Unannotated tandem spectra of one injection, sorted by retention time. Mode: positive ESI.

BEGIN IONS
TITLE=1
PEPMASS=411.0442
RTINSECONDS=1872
104.9921 5
217.0178 100
329.2424 57
END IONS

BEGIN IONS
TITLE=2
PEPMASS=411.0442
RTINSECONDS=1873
216.9870 100
329.3016 64
351.2703 7
392.3894 11
393.3332 15
END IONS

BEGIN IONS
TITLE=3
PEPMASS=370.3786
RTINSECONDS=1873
116.9678 14
159.0146 3
195.0359 100
268.9494 6
310.9963 6
322.3460 5
324.3260 12
329.0071 6
340.3570 54
353.0432 4
END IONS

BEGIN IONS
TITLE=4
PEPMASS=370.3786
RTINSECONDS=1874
194.9678 15
282.3081 3
295.0449 13
297.3019 4
298.2348 9
310.2545 8
311.0483 7
313.1891 4
322.3556 9
324.3240 15
325.3856 8
328.9811 62
340.3323 100
352.2980 52
353.1673 28
END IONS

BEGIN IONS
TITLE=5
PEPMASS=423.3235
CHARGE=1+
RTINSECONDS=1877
112.9599 5
126.9656 6
139.0004 4
140.1009 10
155.0325 3
221.1102 3
251.2288 4
263.2394 3
283.1765 4
291.2908 4
319.3016 14
333.4063 8
335.2777 3
349.3972 5
361.2875 9
363.3457 25
364.4481 4
365.3138 4
367.4554 5
377.4417 7
379.3846 4
380.3546 5
382.1623 40
387.3143 12
391.3512 4
404.4138 11
405.3609 100
406.4131 22
415.0282 11
END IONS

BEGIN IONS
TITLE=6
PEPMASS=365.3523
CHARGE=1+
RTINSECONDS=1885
95.0824 5
109.1328 6
123.0483 5
137.1225 3
151.1244 3
155.0620 8
165.0926 4
179.2054 3
184.9751 4
189.0787 6
203.1413 4
207.2001 6
211.0984 4
221.2338 4
235.2150 3
239.2531 6
253.2517 4
262.2423 5
263.3163 5
267.2181 3
273.3298 4
277.2180 9
281.2914 7
289.3559 11
290.3525 7
303.2627 4
305.2998 8
307.2497 11
309.2477 5
319.3853 6
321.3918 6
322.3781 4
323.2993 5
329.3321 27
347.3186 100
348.3409 16
END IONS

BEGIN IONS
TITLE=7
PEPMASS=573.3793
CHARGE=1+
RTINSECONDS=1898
164.9818 6
250.8083 5
267.0555 7
288.0600 5
299.2633 7
340.0247 6
365.2406 8
379.2351 7
383.2577 7
441.3608 8
452.4771 12
459.4377 6
467.4557 6
471.3154 6
474.5082 7
485.4051 10
486.4804 7
488.5434 12
489.3499 9
491.3436 13
497.5006 8
499.3621 9
501.1229 6
511.4414 7
513.3300 46
514.5873 21
515.5117 59
517.3174 9
527.2545 13
529.4130 13
537.5068 5
538.4832 7
554.4747 20
555.4943 100
556.4861 47
564.6640 11
END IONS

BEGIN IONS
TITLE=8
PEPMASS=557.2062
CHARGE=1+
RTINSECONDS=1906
183.0287 21
340.0049 18
357.2924 16
363.1423 4
472.0823 14
483.4019 5
497.3803 6
499.2821 6
521.5156 4
522.4130 3
538.6276 19
539.5873 55
540.2452 100
END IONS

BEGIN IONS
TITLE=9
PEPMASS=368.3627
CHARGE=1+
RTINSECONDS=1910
294.2307 3
308.2531 4
309.3851 23
310.3357 10
323.3964 4
324.3598 6
327.3543 3
332.3484 3
337.3571 35
340.4109 8
350.3321 100
351.2770 9
END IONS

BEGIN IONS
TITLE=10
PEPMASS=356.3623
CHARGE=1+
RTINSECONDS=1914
90.0548 21
103.0748 15
128.9533 69
128.9770 11
172.9476 11
202.2053 10
266.2838 35
284.2950 16
285.6915 10
286.0096 13
295.3001 28
300.3250 38
316.8590 24
326.3453 22
326.8524 17
338.3409 100
END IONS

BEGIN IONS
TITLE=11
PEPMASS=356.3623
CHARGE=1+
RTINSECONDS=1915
90.0552 3
102.9540 4
177.1225 3
197.1697 3
202.1783 3
268.1907 8
270.2704 4
270.9906 5
271.9845 5
295.8520 7
296.8026 4
300.3281 7
310.3617 26
324.2604 6
326.4051 4
338.3561 100
339.3560 21
END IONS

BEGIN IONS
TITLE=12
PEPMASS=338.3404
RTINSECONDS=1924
83.0967 13
85.1180 6
95.0224 8
97.1058 14
109.0607 5
111.1161 10
123.0586 7
135.1261 13
142.1349 8
156.0700 12
163.0764 9
165.1061 6
170.0785 37
180.1697 8
184.1748 28
191.1522 7
193.2426 9
194.0404 5
198.1193 24
199.1788 6
209.2064 6
212.1375 39
226.1923 24
240.1834 24
240.9779 6
242.1421 6
247.2552 37
254.2464 28
268.1970 54
278.2326 10
281.0736 8
282.3109 42
296.2668 20
303.3109 49
320.2658 74
321.3022 100
END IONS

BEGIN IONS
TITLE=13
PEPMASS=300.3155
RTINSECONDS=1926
162.2020 4
182.1606 12
195.9688 5
197.1787 6
199.1644 5
239.1653 5
240.2039 9
242.0676 7
254.1898 10
256.2089 7
258.1736 17
258.9974 9
263.8566 11
265.1831 5
282.1881 100
283.1054 60
END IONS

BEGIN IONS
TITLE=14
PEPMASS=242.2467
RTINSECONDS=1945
102.0065 5
114.9633 3
123.0937 4
128.0868 3
133.1483 5
157.0002 6
164.1619 5
167.1076 9
167.9981 4
178.1144 7
182.0990 16
183.1466 28
184.1002 6
189.2135 3
197.2054 5
200.1072 11
206.2433 16
207.2503 8
209.2280 7
213.1663 11
224.1363 100
225.1410 75
END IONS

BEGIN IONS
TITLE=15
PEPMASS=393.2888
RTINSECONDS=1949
71.0467 16
72.0707 6
113.0193 31
114.0541 15
115.1421 5
148.9812 96
149.9786 84
150.9703 57
167.0136 17
168.0700 21
169.0023 16
261.0567 5
262.1628 11
263.1959 14
279.1632 17
280.1493 63
281.1751 100
333.2360 7
335.4008 23
351.4313 4
357.4348 5
374.3991 4
375.3720 53
376.3447 20
END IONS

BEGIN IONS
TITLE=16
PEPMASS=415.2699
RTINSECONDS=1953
171.0052 9
172.0085 5
189.0158 16
190.0190 8
301.1409 49
302.1443 100
303.1468 12
415.2721 83
END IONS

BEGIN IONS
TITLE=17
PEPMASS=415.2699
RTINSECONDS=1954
171.0352 5
189.0683 4
301.1878 49
302.1942 100
303.1844 20
397.3745 8
END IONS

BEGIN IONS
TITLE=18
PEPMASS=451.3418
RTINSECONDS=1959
123.0836 4
154.9602 6
251.2701 5
255.2239 3
295.3228 5
321.1047 4
325.1743 4
329.2695 4
335.3090 3
349.3353 7
363.3030 3
365.8529 5
366.9557 8
368.8213 5
373.4252 3
377.4083 10
379.2895 3
391.2150 15
392.4552 8
393.2641 4
395.0759 9
405.4688 4
406.8467 3
409.3831 6
415.4470 15
419.5041 3
432.7472 14
433.3984 100
434.4628 22
END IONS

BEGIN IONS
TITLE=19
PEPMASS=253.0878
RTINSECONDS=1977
59.0492 20
95.0512 4
109.0555 5
125.0653 5
128.8722 4
133.0337 8
138.0473 7
139.1121 4
150.9149 6
165.0733 3
169.0188 11
175.0075 5
177.0801 9
178.0995 13
179.1499 7
192.9467 39
194.9970 51
196.0764 19
197.1268 5
207.2133 8
210.2081 4
210.9650 58
217.2415 20
218.1474 7
225.1246 6
235.1888 100
236.2418 25
END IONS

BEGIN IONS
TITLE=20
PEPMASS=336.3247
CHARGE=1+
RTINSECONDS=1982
72.0708 6
98.0700 3
135.0854 3
149.0447 3
154.1110 4
156.1808 3
168.0933 6
170.1894 4
198.2270 3
210.2003 7
226.2780 5
238.2174 5
240.2570 3
252.2237 5
254.2592 4
266.3132 5
301.2975 33
318.3475 14
319.3445 100
END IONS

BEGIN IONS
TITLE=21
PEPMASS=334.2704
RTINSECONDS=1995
89.0729 4
90.0800 6
109.1335 5
112.0893 4
123.1307 18
124.0234 6
129.0871 6
131.0439 6
133.0325 4
135.9968 10
138.0197 3
163.0204 5
163.9613 6
166.0987 9
179.2224 5
186.1044 4
202.0932 4
206.0935 4
211.2446 8
215.0827 13
219.2346 5
222.1023 8
234.2345 5
241.2577 5
242.7990 4
247.0873 11
247.9026 4
250.1217 21
260.2101 8
274.1935 18
290.1803 8
292.2411 22
304.3069 5
305.1833 6
316.3366 100
317.2093 37
END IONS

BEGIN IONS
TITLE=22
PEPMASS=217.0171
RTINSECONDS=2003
83.1112 6
95.1208 4
111.0229 10
114.1296 4
115.0358 10
121.0609 6
129.0193 11
155.0051 62
156.0816 12
157.1010 100
158.0324 6
173.0269 78
175.0453 7
175.9713 23
189.1342 15
199.0703 84
200.1747 10
END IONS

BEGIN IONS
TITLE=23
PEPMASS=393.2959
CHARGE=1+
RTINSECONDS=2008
95.0502 6
109.1425 11
113.0865 3
123.1482 11
125.1624 4
137.0756 7
149.0511 6
150.0493 7
151.0369 10
155.0981 3
239.2537 3
249.2848 5
251.1554 3
261.2174 5
262.2326 4
263.1284 6
279.8646 10
281.1600 87
290.1437 4
294.0944 5
295.3180 5
305.3139 4
307.8578 6
317.3461 4
319.1323 4
337.2629 9
347.3144 4
349.3452 3
357.3416 10
365.3801 4
375.3493 100
376.2706 28
384.4106 5
END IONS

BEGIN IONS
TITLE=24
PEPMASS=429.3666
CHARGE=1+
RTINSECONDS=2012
174.1196 35
208.9947 3
297.3012 100
317.2300 4
318.2453 3
318.9420 25
341.0519 39
342.1332 10
345.1779 3
359.2003 5
369.3918 3
371.1340 7
373.4139 5
393.4424 4
402.1578 5
411.3440 24
END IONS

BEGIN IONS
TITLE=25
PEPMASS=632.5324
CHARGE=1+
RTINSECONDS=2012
140.1071 2
156.1377 1
363.2742 4
364.2786 8
365.2826 5
389.2852 1
390.2938 3
391.2974 1
475.3976 4
476.4030 21
477.4084 31
478.4124 9
501.4130 1
502.4175 5
503.4223 2
518.4031 7
519.4071 36
520.4092 23
559.4899 4
560.4921 2
616.5102 3
632.5348 100
END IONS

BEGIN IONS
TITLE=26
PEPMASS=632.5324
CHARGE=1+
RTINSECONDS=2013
364.3271 5
476.4948 20
477.4754 24
478.5407 10
518.4944 25
519.5052 100
520.5075 72
521.4832 4
559.6341 3
614.5897 4
615.5497 5
616.5875 4
END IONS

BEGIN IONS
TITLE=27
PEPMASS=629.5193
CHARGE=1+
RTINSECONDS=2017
363.2726 2
431.3362 20
452.9746 2
461.3341 2
475.3979 8
487.3979 3
500.4047 1
517.3964 38
543.4609 10
556.4646 2
557.4733 1
614.4976 2
629.5189 100
END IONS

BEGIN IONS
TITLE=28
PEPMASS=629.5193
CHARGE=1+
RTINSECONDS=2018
363.2712 6
364.2863 5
431.3669 22
461.3629 4
475.4313 20
476.4395 23
487.4503 7
517.4442 92
518.4465 100
543.4796 16
558.6118 3
615.5641 4
END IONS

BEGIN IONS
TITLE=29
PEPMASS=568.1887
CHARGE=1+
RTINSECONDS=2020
371.1411 39
494.5332 3
503.2573 4
507.3869 7
518.2346 5
519.1569 100
549.5779 6
550.4948 11
551.4274 6
END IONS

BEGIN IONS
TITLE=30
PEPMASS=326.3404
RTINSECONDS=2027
81.0098 4
83.0710 5
88.0275 4
121.0481 4
123.0969 5
125.0552 4
138.1249 4
149.0991 7
150.9912 5
153.1091 5
154.0909 4
165.0725 8
182.8592 4
200.1250 7
206.2101 3
211.2297 3
227.1219 4
234.2556 4
236.1410 6
241.2221 4
250.9753 29
255.2182 4
256.2980 7
266.1436 24
267.1434 14
268.2353 5
269.2820 7
280.2890 11
282.3474 21
284.2761 29
289.2428 10
290.3131 34
291.2598 26
298.3475 9
308.2600 100
309.2982 49
END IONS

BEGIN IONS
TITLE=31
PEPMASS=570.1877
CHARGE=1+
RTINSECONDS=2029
194.9802 6
371.1956 14
372.2384 7
373.1056 32
425.2584 3
437.4799 4
483.1067 3
484.9710 10
499.4005 4
507.4700 6
509.3527 7
510.2252 5
511.5752 9
513.3924 3
520.0679 5
521.1433 100
527.5714 3
534.6134 4
535.6181 3
551.6182 16
552.4992 28
553.4590 36
561.9742 4
END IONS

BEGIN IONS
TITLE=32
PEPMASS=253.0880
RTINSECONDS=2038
123.1227 7
138.0698 5
151.1836 6
155.0269 4
169.0541 4
176.8955 6
178.2093 6
189.1602 3
192.9776 50
193.8107 5
195.0381 43
196.2396 13
197.0906 7
209.1437 3
210.1772 4
211.0335 70
217.2411 12
234.2694 4
235.1797 100
236.2674 20
END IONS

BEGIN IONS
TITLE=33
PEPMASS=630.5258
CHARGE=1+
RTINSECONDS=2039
128.9527 1
363.2729 1
364.2794 1
365.2868 1
370.8733 1
431.3375 1
432.3394 6
433.3408 3
454.9725 3
475.3985 4
476.4031 9
477.4066 4
501.4154 1
502.4185 1
517.4002 1
518.4019 15
519.4047 20
544.4658 1
545.4683 2
558.4827 2
559.4865 1
601.3209 1
615.5002 1
616.5052 1
630.5270 100
END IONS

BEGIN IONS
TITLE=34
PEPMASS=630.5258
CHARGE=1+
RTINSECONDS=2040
364.3653 3
432.3500 6
433.4411 4
475.3885 7
476.5363 20
477.4894 12
489.5305 4
517.4888 5
518.4670 58
519.4558 100
520.4392 9
544.6155 4
545.6360 7
573.5143 4
613.6015 8
END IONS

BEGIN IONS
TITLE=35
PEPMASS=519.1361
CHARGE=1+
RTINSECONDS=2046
281.0822 46
299.0568 17
363.3708 6
364.4297 5
393.2625 4
415.1561 5
432.6569 6
433.8493 5
445.4225 4
447.5225 5
459.5284 7
460.7521 3
461.5067 8
475.3891 5
483.4107 4
501.4900 39
502.3697 8
503.1613 100
510.3485 8
END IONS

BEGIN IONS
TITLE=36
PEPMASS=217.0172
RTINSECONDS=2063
111.0538 10
115.0447 7
121.1432 6
128.9876 10
155.0040 53
157.0206 100
157.9488 19
161.1496 11
171.1518 3
173.0783 60
174.1727 5
175.0428 12
176.0004 19
189.1045 10
199.0834 72
END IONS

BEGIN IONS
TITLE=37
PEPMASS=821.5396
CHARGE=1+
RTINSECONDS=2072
217.0762 6
309.2478 5
384.1803 34
385.1400 11
413.2543 4
425.2200 7
541.4569 7
554.1530 5
566.3375 9
577.4125 5
595.7500 4
598.1926 4
602.4063 34
603.3750 100
604.3478 16
628.1589 9
632.3165 9
635.5373 5
655.9490 6
703.7134 5
720.5864 8
723.6109 38
734.5673 37
735.8448 7
737.2648 23
761.7365 15
762.6123 8
764.6006 8
765.5684 6
777.6939 7
778.5205 5
779.2916 8
785.7314 13
790.8278 5
803.6268 35
804.5348 18
END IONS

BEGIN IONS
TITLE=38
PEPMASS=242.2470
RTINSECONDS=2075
81.0078 4
91.0012 7
109.9944 3
123.0407 10
125.0829 9
135.0900 5
141.8468 4
142.9530 3
147.1140 7
156.0515 6
168.1020 6
168.9874 12
171.0365 7
182.1693 25
183.1357 13
185.0462 6
186.0970 7
188.9261 6
197.9542 12
200.0932 29
201.0959 6
206.2334 11
207.2222 26
209.1843 4
213.1220 4
214.1947 11
224.2092 84
225.1810 100
234.2826 8
END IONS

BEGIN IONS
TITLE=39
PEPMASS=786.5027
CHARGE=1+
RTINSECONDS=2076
184.0542 44
219.1299 8
339.9017 4
350.1826 74
353.3062 4
433.4774 48
435.4986 20
503.2655 4
520.5858 4
567.2189 5
568.3558 100
601.5920 28
620.1114 4
645.8107 5
661.4911 5
663.5779 5
667.4735 4
699.3591 5
701.3461 18
702.2423 6
710.7422 4
712.4191 4
724.3594 5
726.6183 7
727.6377 4
728.6149 8
730.6934 9
733.2468 11
742.3013 4
743.2225 9
750.5338 8
751.5907 8
755.7807 6
764.5179 5
768.6064 44
769.6355 12
END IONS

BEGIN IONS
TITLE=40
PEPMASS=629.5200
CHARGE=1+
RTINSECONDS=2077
363.2743 2
431.3369 19
461.3346 3
475.3991 7
487.3992 3
517.3974 36
543.4618 7
557.4773 1
614.5001 2
629.5222 100
END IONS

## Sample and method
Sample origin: Homo sapiens
Acquired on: LTQ Orbitrap Velos
Study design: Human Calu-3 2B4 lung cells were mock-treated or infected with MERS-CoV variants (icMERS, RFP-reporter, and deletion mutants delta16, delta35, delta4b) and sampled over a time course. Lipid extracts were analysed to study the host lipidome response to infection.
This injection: time: 12 hours; method: lipidomics, positive mode; treatment: icMERS-CoV infection; material: Calu-3 2B4 cells
Title: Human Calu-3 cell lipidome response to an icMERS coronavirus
